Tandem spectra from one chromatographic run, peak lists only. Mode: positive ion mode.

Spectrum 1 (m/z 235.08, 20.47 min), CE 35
s > 30 %:
217.012
m 5–30 %:
126.908	144.932	163.029	170.913	179.092	188.951	193.025	198.985	207.000

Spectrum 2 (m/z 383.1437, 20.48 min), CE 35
s > 30 %:
221.093	263.015	299.247	347.174	365.263
m 5–30 %:
174.944	203.081	245.072	329.227	337.214

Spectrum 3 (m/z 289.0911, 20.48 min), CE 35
s > 30 %:
127.015	253.036	271.043
m 5–30 %:
144.874	162.953	208.066	223.170	243.048	261.127	279.936

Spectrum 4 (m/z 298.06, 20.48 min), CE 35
s > 30 %:
207.911	288.970
m 5–30 %:
162.885	280.104
w ≤ 5 %:
145.092	243.903	261.800	279.305

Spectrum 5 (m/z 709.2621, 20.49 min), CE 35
s > 30 %:
367.231
m 5–30 %:
349.804	529.187	547.229	672.591	688.267	691.155
w ≤ 5 %:
204.905	649.356	673.327

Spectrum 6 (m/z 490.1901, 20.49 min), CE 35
s > 30 %:
473.269
m 5–30 %:
311.270	472.174
w ≤ 5 %:
310.183

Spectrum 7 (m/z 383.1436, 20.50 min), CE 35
s > 30 %:
221.136	263.119	299.208	347.123	365.241
m 5–30 %:
175.096	203.135	245.146	329.131	337.247

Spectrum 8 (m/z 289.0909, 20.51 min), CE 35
s > 30 %:
271.050
m 5–30 %:
126.971	145.070	193.081	198.885	211.051	222.970	243.165	253.029	280.114

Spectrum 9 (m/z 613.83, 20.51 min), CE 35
s > 30 %:
433.093	443.197	451.227	484.230	540.848	578.478	595.276	596.381
m 5–30 %:
382.119	577.638

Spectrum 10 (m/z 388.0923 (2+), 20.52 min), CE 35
s > 30 %:
297.959	370.331	379.135
m 5–30 %:
208.066	272.068	339.242	344.321	369.586	371.463	484.123

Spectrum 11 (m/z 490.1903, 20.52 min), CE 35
s > 30 %:
472.255	473.265
m 5–30 %:
311.233
w ≤ 5 %:
400.894	435.344	455.387

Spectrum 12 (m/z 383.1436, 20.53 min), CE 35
s > 30 %:
221.043	263.165	299.191	347.190	365.152
m 5–30 %:
175.109	245.138	311.141	329.269	337.160

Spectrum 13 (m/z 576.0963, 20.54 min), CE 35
s > 30 %:
486.150
m 5–30 %:
396.297	412.345	441.514	444.415	456.278	498.055	558.118

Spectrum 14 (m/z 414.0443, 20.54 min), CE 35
s > 30 %:
325.082
m 5–30 %:
253.121	294.215	295.077	324.061	354.828	379.019	385.204	396.314	397.163

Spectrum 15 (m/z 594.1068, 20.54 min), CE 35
s > 30 %:
314.341	414.285	430.903	432.115	503.774	575.293	576.452	584.440
m 5–30 %:
445.292	462.287

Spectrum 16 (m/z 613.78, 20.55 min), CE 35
s > 30 %:
522.978	559.179	576.895	595.210	596.075
m 5–30 %:
433.198	434.198	451.347	497.418	567.069

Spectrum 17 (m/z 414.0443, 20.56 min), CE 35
s > 30 %:
324.008
m 5–30 %:
236.099	294.071	396.211
w ≤ 5 %:
281.281	310.882	402.943

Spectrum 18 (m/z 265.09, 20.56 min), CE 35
s > 30 %:
247.126
m 5–30 %:
130.097	144.856	187.033	204.902	211.044	219.005	229.098	237.008
w ≤ 5 %:
248.239

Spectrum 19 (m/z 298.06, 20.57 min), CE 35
s > 30 %:
207.941	280.136	288.952
m 5–30 %:
162.875	198.870	279.251
w ≤ 5 %:
136.163	144.905	244.217	271.019

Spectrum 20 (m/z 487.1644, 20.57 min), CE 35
s > 30 %:
286.088	325.058	396.298	469.263
m 5–30 %:
289.005	324.314	406.066	450.262	451.223	470.320

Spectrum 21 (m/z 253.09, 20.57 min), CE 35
s > 30 %:
217.022	235.033
m 5–30 %:
145.029	162.801	186.871	189.058	193.057	199.034	207.079	243.877

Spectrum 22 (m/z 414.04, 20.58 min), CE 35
s > 30 %:
324.051
m 5–30 %:
294.080	395.323	396.199
w ≤ 5 %:
360.045

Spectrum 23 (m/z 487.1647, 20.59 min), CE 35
s > 30 %:
270.891	286.110	325.063	427.249	433.158
m 5–30 %:
231.180	307.292	450.414	468.362	469.199

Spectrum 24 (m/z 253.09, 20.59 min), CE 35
s > 30 %:
216.903	234.940
m 5–30 %:
162.993	186.802	189.073	192.980	198.941	206.918	225.109
w ≤ 5 %:
127.007

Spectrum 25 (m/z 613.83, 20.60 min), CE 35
s > 30 %:
443.152	451.131	503.203	508.241	534.768	559.369	577.309	594.896	596.239	599.706

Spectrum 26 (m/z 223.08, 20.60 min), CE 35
s > 30 %:
176.974	187.019	204.966
m 5–30 %:
96.884	158.816	163.000	168.949	192.897
w ≤ 5 %:
179.003	207.099

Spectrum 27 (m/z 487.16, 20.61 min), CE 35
s > 30 %:
325.061	397.176	468.439
m 5–30 %:
275.997	276.988	288.891	307.124	326.057	459.866	469.164

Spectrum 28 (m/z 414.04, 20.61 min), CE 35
s > 30 %:
324.063	395.929
m 5–30 %:
294.123
w ≤ 5 %:
288.147	305.789	370.243	377.979	384.091

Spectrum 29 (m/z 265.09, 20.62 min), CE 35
s > 30 %:
219.119	247.043
m 5–30 %:
145.060	205.046	210.988	229.149	234.867	236.973	248.250	255.925

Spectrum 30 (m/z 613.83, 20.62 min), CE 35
s > 30 %:
433.359	443.219	529.310	595.180	596.359
m 5–30 %:
325.068	494.281	523.043	577.369	586.551

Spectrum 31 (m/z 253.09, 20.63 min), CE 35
s > 30 %:
217.021	235.021
m 5–30 %:
126.966	188.897	193.073	198.926	206.992	223.183	225.071
w ≤ 5 %:
169.041

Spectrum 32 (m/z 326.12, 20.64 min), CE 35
s > 30 %:
289.979
m 5–30 %:
162.834	163.987	254.052	259.780	268.177	269.246	271.954	289.317	308.010

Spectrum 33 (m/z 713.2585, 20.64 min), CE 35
s > 30 %:
460.709	568.346	653.571	659.491	686.606	691.221	695.144	699.785
m 5–30 %:
541.737	623.166

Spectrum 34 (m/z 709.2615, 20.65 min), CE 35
s > 30 %:
367.254
m 5–30 %:
680.084	690.564
w ≤ 5 %:
427.431	439.141	484.225	528.995	612.903	673.143	691.259

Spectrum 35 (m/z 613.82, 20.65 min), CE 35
s > 30 %:
451.431	595.214	596.285
m 5–30 %:
355.247	362.246	401.429	433.152	484.094	523.013	597.595

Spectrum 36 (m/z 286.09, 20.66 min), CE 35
s > 30 %:
124.034	250.131	268.035
w ≤ 5 %:
105.918	108.959	126.867	201.966	232.123	277.009

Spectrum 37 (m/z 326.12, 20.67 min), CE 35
s > 30 %:
269.260	289.964	308.205
m 5–30 %:
236.141	254.001	259.912	270.247	272.124	280.211	290.902

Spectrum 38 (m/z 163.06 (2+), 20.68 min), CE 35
s > 30 %:
116.951	144.937
m 5–30 %:
114.962	126.927	134.911
w ≤ 5 %:
84.886	88.882	96.950	102.673

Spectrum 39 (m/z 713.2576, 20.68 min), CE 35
s > 30 %:
348.942	421.212	532.438	541.775	551.021	602.270	649.491	694.208	695.835
m 5–30 %:
677.412

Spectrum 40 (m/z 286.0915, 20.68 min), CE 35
s > 30 %:
123.990	250.049	268.066
m 5–30 %:
105.924	108.924	126.902
w ≤ 5 %:
202.098	226.101	232.053	243.160

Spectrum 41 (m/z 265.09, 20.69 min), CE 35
s > 30 %:
247.099
m 5–30 %:
147.016	201.158	205.072	211.161	219.062	222.915	228.974	237.026	248.064

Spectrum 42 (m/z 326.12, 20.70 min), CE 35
s > 30 %:
289.889	307.971
m 5–30 %:
162.840	236.103	254.060	260.052	268.049	269.200	271.944	289.250

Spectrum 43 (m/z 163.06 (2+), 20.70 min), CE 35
s > 30 %:
116.928	144.889
m 5–30 %:
114.840	127.025	134.904
w ≤ 5 %:
84.944	96.991	102.891	106.968

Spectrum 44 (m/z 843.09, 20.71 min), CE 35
s > 30 %:
511.044	806.226	824.554

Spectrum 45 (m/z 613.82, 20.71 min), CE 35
s > 30 %:
443.171	577.090	595.280
m 5–30 %:
433.295	451.517	469.720	481.371	484.369	523.710	596.099

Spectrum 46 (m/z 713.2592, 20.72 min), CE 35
s > 30 %:
371.028	532.545	533.332	695.095	696.325
m 5–30 %:
569.441	650.401	669.276	694.221	695.716

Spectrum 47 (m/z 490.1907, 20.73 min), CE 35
s > 30 %:
472.215
m 5–30 %:
310.227
w ≤ 5 %:
328.136	454.229

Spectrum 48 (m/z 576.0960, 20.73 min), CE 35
s > 30 %:
486.206	557.574	558.246
m 5–30 %:
396.021	414.207	456.239	507.097	540.284	551.676	559.204

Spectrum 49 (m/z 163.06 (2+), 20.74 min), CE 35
s > 30 %:
116.857	144.872
m 5–30 %:
96.988	114.961	126.984	134.890
w ≤ 5 %:
84.843

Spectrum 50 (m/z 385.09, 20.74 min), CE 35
s > 30 %:
277.066	294.952	324.931	348.871	366.936
m 5–30 %:
222.170	258.981	264.180	307.089	336.942

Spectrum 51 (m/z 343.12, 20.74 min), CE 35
s > 30 %:
289.041	325.035
m 5–30 %:
199.011	229.044	253.039	259.140	271.079	277.081	307.011	325.955

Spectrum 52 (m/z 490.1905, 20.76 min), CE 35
s > 30 %:
472.180
m 5–30 %:
310.179
w ≤ 5 %:
166.056	328.154	454.143

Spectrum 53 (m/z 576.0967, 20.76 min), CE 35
s > 30 %:
396.013	456.054	486.102	557.625	558.381
m 5–30 %:
245.019	413.772	442.995	468.126	487.271

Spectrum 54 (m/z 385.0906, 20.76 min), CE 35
s > 30 %:
276.916	294.937	324.971	349.090	366.373	367.173
m 5–30 %:
259.038	265.086	300.195	348.280

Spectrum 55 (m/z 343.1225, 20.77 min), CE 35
s > 30 %:
325.171
m 5–30 %:
199.060	217.031	252.923	259.124	270.916	277.012	289.000	306.992	324.310

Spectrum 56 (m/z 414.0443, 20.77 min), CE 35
s > 30 %:
325.011	396.682
m 5–30 %:
247.028	253.075	294.995	315.175	324.026	337.141	405.844
w ≤ 5 %:
234.977

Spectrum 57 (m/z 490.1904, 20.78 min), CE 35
s > 30 %:
472.177
m 5–30 %:
310.234	454.169

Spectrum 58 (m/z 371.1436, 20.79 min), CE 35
s > 30 %:
209.051	353.041
m 5–30 %:
280.179	281.160	335.142	336.169
w ≤ 5 %:
192.144	354.176

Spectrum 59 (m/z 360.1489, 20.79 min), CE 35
s > 30 %:
325.048	342.034
m 5–30 %:
162.906	197.979	258.750	324.292	332.155
w ≤ 5 %:
126.921	289.011	342.918

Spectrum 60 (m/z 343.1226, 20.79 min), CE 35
s > 30 %:
325.019
m 5–30 %:
180.002	198.983	253.132	259.026	270.867	289.025	307.155	325.991
w ≤ 5 %:
297.221

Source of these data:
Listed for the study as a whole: food metagenome, blank sample
MS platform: LTQ-FT (Thermo Fisher Scientific)
This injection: food: Honey; organism: food metagenome
Data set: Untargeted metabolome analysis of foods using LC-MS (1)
